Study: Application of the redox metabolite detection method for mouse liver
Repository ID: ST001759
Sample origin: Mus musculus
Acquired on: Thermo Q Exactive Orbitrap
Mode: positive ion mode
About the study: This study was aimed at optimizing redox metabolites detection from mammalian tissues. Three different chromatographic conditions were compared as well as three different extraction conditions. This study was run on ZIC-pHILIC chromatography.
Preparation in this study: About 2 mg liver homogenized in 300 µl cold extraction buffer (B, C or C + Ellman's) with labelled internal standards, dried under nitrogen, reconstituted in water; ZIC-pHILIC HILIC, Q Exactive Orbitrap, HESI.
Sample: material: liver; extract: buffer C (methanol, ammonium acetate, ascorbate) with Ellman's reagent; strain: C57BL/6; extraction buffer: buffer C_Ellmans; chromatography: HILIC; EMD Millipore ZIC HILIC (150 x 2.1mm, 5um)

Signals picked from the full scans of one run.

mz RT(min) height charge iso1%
298.347 7.64 3.4e4 - -
171.076 7.66 4.8e4 - -
219.117 7.66 4.5e4 - -
314.146 7.66 2.8e4 - -
198.124 7.66 2.8e4 - -
141.139 7.69 7.9e4 - -
118.123 7.69 5.7e4 - -
244.191 7.69 3.8e4 - -
142.098 7.69 3.7e4 - -
140.126 7.69 3.5e4 - -
156.113 7.69 3.3e4 - -
276.144 7.71 2.8e5 1 15
189.087 7.71 1.8e5 - -
234.982 7.71 3.8e4 - -
122.081 7.74 7.8e4 - -
262.128 7.74 7.0e4 - -
177.087 7.74 6.5e4 - -
212.999 7.74 5.9e4 - -
269.088 7.74 5.0e4 - -
231.170 7.74 4.9e4 - -
166.108 7.74 3.8e4 - -
222.068 7.74 3.7e4 - -
115.087 7.74 3.6e4 - -
144.066 7.76 2.5e5 - -
240.078 7.76 1.7e5 - -
177.113 7.76 7.1e4 - -
128.071 7.76 6.0e4 - -
157.061 7.76 5.6e4 - -
150.103 7.76 4.6e4 - -
179.063 7.76 4.1e4 - -
170.129 7.76 4.0e4 - -
463.147 7.76 3.8e4 - -
155.154 7.76 3.1e4 - -
313.176 7.76 2.8e4 - -
229.154 7.79 1.8e5 - -
339.264 7.79 1.3e5 - -
207.098 7.79 5.3e4 - -
153.102 7.79 4.8e4 - -
190.144 7.81 9.1e4 - -
306.154 7.81 7.4e4 - -
395.017 7.81 7.3e4 - -
224.977 7.81 7.0e4 - -
270.958 7.81 6.4e4 - -
377.031 7.81 6.3e4 - -
393.095 7.81 5.0e4 - -
116.107 7.81 4.8e4 - -
139.087 7.81 4.1e4 - -
125.096 7.81 3.0e4 - -
332.145 7.84 2.6e5 - -
377.203 7.84 1.3e5 - -
304.248 7.84 7.3e4 - -
465.377 7.84 6.7e4 - -
472.340 7.84 6.3e4 - -
260.197 7.84 6.3e4 - -
611.184 7.84 4.8e4 - -
266.962 7.84 4.4e4 - -
75.093 7.84 3.8e4 - -
208.191 7.84 3.7e4 - -
422.338 7.84 3.5e4 - -
183.101 7.84 3.1e4 - -
183.149 7.86 2.1e5 - -
354.127 7.86 1.9e5 - -
284.197 7.86 1.7e5 - -
304.139 7.86 1.7e5 - -
162.101 7.86 1.7e5 - -
119.086 7.86 1.2e5 - -
162.095 7.86 1.0e5 - -
152.118 7.86 7.8e4 - -
414.006 7.86 7.8e4 - -
103.039 7.86 6.9e4 - -
125.107 7.86 6.8e4 - -
169.134 7.86 6.8e4 - -
148.025 7.86 6.5e4 - -
220.082 7.86 5.6e4 - -
203.184 7.86 5.3e4 - -
115.075 7.86 5.1e4 - -
182.129 7.86 5.1e4 - -
399.013 7.86 4.9e4 - -
288.203 7.86 4.6e4 - -
216.124 7.86 4.5e4 - -
148.982 7.86 3.7e4 - -
205.145 7.86 3.5e4 - -
173.092 7.89 1.8e5 - -
162.097 7.89 1.6e5 - -
288.144 7.89 1.2e5 - -
697.210 7.89 9.7e4 1 40
260.074 7.89 7.1e4 - -
146.092 7.89 6.5e4 - -
147.022 7.89 5.8e4 - -
249.108 7.89 5.3e4 - -
246.170 7.89 5.1e4 - -
151.112 7.89 5.0e4 - -
298.096 7.89 4.9e4 - -
178.986 7.89 4.8e4 - -
124.039 7.89 4.8e4 - -
169.002 7.89 3.7e4 - -
162.167 7.91 2.6e5 - -
352.153 7.91 1.1e5 - -
213.123 7.91 8.1e4 - -
854.093 7.91 7.3e4 - -
